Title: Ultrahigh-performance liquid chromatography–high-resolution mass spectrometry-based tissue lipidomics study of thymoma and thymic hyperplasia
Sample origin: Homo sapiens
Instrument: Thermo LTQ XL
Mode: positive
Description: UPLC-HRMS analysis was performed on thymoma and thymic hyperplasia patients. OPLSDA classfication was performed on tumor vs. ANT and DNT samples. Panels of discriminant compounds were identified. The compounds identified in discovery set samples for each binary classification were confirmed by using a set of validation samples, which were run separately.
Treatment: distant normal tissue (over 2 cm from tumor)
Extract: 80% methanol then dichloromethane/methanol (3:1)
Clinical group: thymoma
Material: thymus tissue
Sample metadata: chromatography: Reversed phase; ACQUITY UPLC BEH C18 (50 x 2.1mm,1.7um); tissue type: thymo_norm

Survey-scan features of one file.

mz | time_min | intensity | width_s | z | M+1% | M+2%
118.086 | 0.10 | 8.6e4 | 9 | - | - | -
111.091 | 0.14 | 5.4e4 | 7 | - | - | -
113.107 | 0.20 | 8.0e4 | 9 | - | - | -
115.122 | 0.22 | 6.6e4 | 13 | - | - | -
132.101 | 0.30 | 7.8e4 | 14 | - | - | -
111.091 | 0.30 | 5.6e4 | 10 | - | - | -
113.107 | 0.38 | 7.7e4 | 13 | - | - | -
111.091 | 0.38 | 5.5e4 | 9 | - | - | -
145.169 | 0.44 | 5.9e4 | 12 | - | - | -
384.346 | 0.44 | 3.7e4 | 14 | - | - | -
116.143 | 0.46 | 3.8e4 | 11 | - | - | -
148.096 | 0.51 | 6.3e4 | 5 | - | - | -
476.304 | 0.51 | 6.0e4 | 6 | 1 | 21 | -
520.329 | 0.51 | 3.2e4 | 6 | 1 | 24 | -
608.381 | 0.51 | 9.1e3 | 5 | - | - | -
290.232 | 0.51 | 9.0e3 | 4 | - | - | -
246.206 | 0.51 | 8.8e3 | 4 | - | - | -
126.021 | 0.53 | 8.9e4 | 5 | - | - | -
136.061 | 0.53 | 8.8e4 | 4 | - | - | -
120.101 | 0.53 | 8.1e4 | 5 | - | - | -
166.122 | 0.53 | 3.5e4 | 5 | - | - | -
181.097 | 0.53 | 2.9e4 | 5 | - | - | -
146.117 | 0.53 | 2.5e4 | 5 | - | - | -
139.050 | 0.53 | 2.5e4 | 6 | - | - | -
192.123 | 0.53 | 2.2e4 | 4 | - | - | -
520.337 | 0.53 | 1.9e4 | 8 | - | - | -
433.281 | 0.53 | 1.7e4 | 5 | - | - | -
194.138 | 0.53 | 1.7e4 | 5 | - | - | -
481.259 | 0.53 | 1.5e4 | 5 | - | - | -
122.081 | 0.53 | 1.5e4 | 6 | - | - | -
453.214 | 0.53 | 1.0e4 | 5 | - | - | -
144.102 | 0.53 | 6.2e3 | 5 | - | - | -
256.175 | 0.54 | 8.4e4 | 5 | - | - | -
127.122 | 0.54 | 6.9e4 | 5 | - | - | -
199.990 | 0.54 | 6.8e4 | 5 | - | - | -
217.105 | 0.54 | 4.9e4 | 4 | - | - | -
393.208 | 0.54 | 4.2e4 | 5 | - | - | -
453.207 | 0.54 | 4.1e4 | 5 | - | - | -
432.285 | 0.54 | 3.9e4 | 4 | 1 | 24 | -
345.271 | 0.54 | 3.9e4 | 5 | - | - | -
